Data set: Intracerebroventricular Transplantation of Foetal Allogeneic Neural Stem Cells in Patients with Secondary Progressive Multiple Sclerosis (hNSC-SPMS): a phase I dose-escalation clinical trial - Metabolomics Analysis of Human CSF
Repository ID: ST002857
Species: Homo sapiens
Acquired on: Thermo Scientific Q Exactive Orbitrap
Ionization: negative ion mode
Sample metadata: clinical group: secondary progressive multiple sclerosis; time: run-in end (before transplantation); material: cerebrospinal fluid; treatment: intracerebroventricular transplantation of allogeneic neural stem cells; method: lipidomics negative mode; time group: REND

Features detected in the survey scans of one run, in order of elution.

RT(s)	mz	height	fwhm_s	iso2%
85	305.031	1.7e4	3	-
85	301.144	1.7e4	2	-
85	128.034	1.1e4	5	-
85	183.138	1.8e4	2	-
86	236.971	6.5e4	84	-
86	321.062	1.1e5	6	-
86	315.075	9.4e4	6	-
86	193.098	6.7e4	76	-
86	301.085	5.6e4	3	-
86	460.206	4.9e4	5	-
86	130.040	4.2e4	3	-
86	283.049	3.2e4	5	-
86	158.938	3.0e4	85	-
86	156.056	1.7e4	3	-
87	335.572	9.8e4	6	-
87	261.042	9.5e4	5	-
87	206.996	8.9e4	5	-
87	221.049	8.4e4	4	-
87	146.965	7.4e4	5	-
87	150.988	5.1e4	5	-
87	398.944	4.0e4	5	-
87	384.950	3.7e4	5	-
87	225.757	3.4e4	7	-
87	397.945	3.2e4	5	-
87	236.992	7.8e4	81	-
87	248.141	4.8e4	43	-
87	248.079	4.4e4	5	-
87	157.035	3.9e4	46	-
87	150.011	3.3e4	6	-
87	192.981	3.2e4	7	-
87	400.945	2.9e4	8	-
87	422.853	2.6e4	3	-
87	189.102	2.5e4	17	-
87	403.053	2.3e4	5	-
87	196.097	2.2e4	20	-
87	126.055	1.7e4	10	-
87	262.156	5.1e4	19	-
87	174.001	2.0e4	45	-
87	127.050	1.7e4	4	-
88	238.671	8.5e4	8	-
88	343.037	7.0e4	45	-
88	243.035	6.1e4	7	-
88	395.244	4.8e4	3	-
88	211.145	4.3e4	20	-
88	222.316	3.3e4	10	-
88	139.050	1.6e4	6	-
88	153.102	8.4e4	7	-
88	140.070	8.1e4	5	-
88	149.071	6.4e4	4	-
88	227.165	3.4e4	56	-
88	430.688	3.1e4	6	-
88	375.042	2.3e4	6	-
89	300.044	4.5e4	9	-
89	173.071	2.6e4	8	-
89	132.044	2.1e4	11	-
89	133.040	1.9e4	4	-
89	159.102	1.3e4	4	-
89	242.038	6.3e4	7	-
89	143.045	6.1e4	8	-
89	255.196	3.6e4	34	-
89	145.076	1.7e4	7	-
89	156.066	1.6e4	10	-
89	142.086	1.4e4	30	-
90	241.181	4.3e4	12	-
90	224.140	3.8e4	37	-
90	250.156	3.4e4	15	-
90	188.129	3.1e4	76	-
90	238.990	2.8e4	5	-
90	174.113	2.6e4	36	-
90	152.967	1.7e4	7	-
90	140.082	1.6e4	25	-
90	218.006	8.8e4	87	-
90	239.445	8.7e4	4	-
90	164.082	6.9e4	7	-
90	204.026	3.7e4	13	-
90	199.108	2.0e4	4	-
90	163.087	5.7e4	49	-
90	203.029	5.6e4	50	-
90	238.676	3.2e4	6	-
90	202.903	1.7e4	5	-
90	182.118	1.7e4	12	-
91	167.082	6.5e4	65	-
91	184.097	4.1e4	12	-
91	241.156	3.2e4	5	-
91	267.136	2.1e4	6	-
91	253.155	2.1e4	4	-
91	148.050	2.0e4	19	-
91	130.086	1.1e4	11	-
91	137.071	1.0e5	57	-
91	209.129	7.3e4	111	-
91	195.113	7.3e4	122	-
91	270.146	2.2e4	2	-
91	132.055	2.2e4	14	-
91	152.082	2.2e4	6	-
91	156.102	1.8e4	39	-
91	180.113	1.8e4	31	-
91	344.039	1.8e4	40	-
91	192.102	1.5e4	35	-
91	135.044	1.4e4	12	-
91	144.056	1.1e4	26	-
91	160.051	8.7e3	4	-
91	140.071	9.2e4	3	-
91	149.071	6.4e4	42	-
91	225.124	3.7e4	49	-
91	284.162	3.1e4	7	-
91	261.136	2.1e4	3	-
91	142.050	1.0e4	3	-
92	279.172	2.4e4	41	-
92	299.007	2.2e4	22	-
92	498.093	1.5e4	20	-
92	168.113	1.4e4	8	-
92	285.027	1.3e4	10	-
92	497.167	1.2e4	4	-
92	161.893	2.5e4	8	-
92	308.162	1.4e4	28	-
92	168.077	1.4e4	30	-
92	160.934	1.2e4	7	-
92	179.056	1.1e4	2	-
92	171.077	1.1e4	13	-
92	156.056	8.9e3	3	-
93	267.144	2.5e4	4	-
93	158.081	2.3e4	42	-
93	429.301	1.8e4	6	-
93	225.185	1.4e4	6	-
93	320.198	1.3e4	9	-
93	218.999	1.1e4	26	-
93	219.125	1.1e4	7	-
93	182.101	1.0e4	4	-
93	239.140	2.7e4	44	-
93	361.045	1.7e4	5	-
93	195.077	1.4e4	10	-
93	237.993	1.4e4	19	-
93	294.182	1.2e4	3	-
93	129.054	1.1e4	12	-
93	160.973	8.1e3	4	-
94	211.133	2.1e4	36	-
94	478.253	1.6e4	8	-
94	176.092	7.5e3	4	-
94	180.077	1.7e4	6	-
94	159.067	1.2e4	4	-
94	198.076	1.1e4	5	-
94	315.192	1.1e4	4	-
95	153.102	6.7e4	27	-
95	201.061	2.9e4	47	-
95	204.903	1.2e4	12	-
95	179.070	9.1e3	10	-
95	286.203	8.3e3	4	-
95	295.166	8.1e3	7	-
95	164.082	6.8e4	47	-
95	226.006	5.6e4	12	-
95	281.151	1.6e4	25	-
95	252.135	1.6e4	8	-
95	200.129	1.5e4	25	-
95	178.087	1.1e4	13	-
95	159.055	1.1e4	9	-
95	254.151	1.1e4	8	-
95	270.154	1.0e4	3	-
95	251.151	1.0e4	6	-
95	183.138	9.6e3	3	-
95	201.322	9.5e3	3	-
95	217.098	9.1e3	4	-
95	170.093	8.2e3	3	-
95	282.183	1.1e4	6	-
95	351.034	9.6e3	3	-
95	282.146	8.6e3	6	-
95	215.129	8.5e3	3	-
96	212.103	2.4e4	42	-
96	194.093	2.3e4	44	-
96	247.145	1.2e4	4	-
96	184.108	1.0e4	6	-
96	303.003	1.0e4	7	-
96	296.162	9.4e3	14	-
97	198.124	1.6e4	40	-
97	229.144	1.0e4	7	-
97	253.120	9.6e3	13	-
97	156.980	8.8e3	4	-
97	243.135	8.3e3	4	-
97	239.201	1.2e4	14	-
97	240.161	1.0e4	2	-
97	235.109	8.9e3	16	-
97	189.124	8.3e3	4	-
97	231.113	1.1e4	3	-
97	214.098	1.0e4	4	-
97	187.097	8.4e3	4	-
98	307.191	4.6e4	5	-
98	194.981	1.1e4	8	-
98	206.118	9.8e3	6	-
98	203.119	8.6e3	3	-
98	222.113	7.7e3	3	-
98	129.091	7.4e3	3	-
99	527.020	8.3e3	3	-
100	278.151	1.3e4	16	-
100	268.167	1.3e4	11	-
100	345.069	1.2e4	3	-
100	297.182	1.1e4	6	-
100	333.049	4.7e4	5	-
100	302.022	1.9e4	2	-
100	306.182	1.1e4	21	-
101	395.069	7.8e4	4	29
101	135.047	5.8e4	6	-
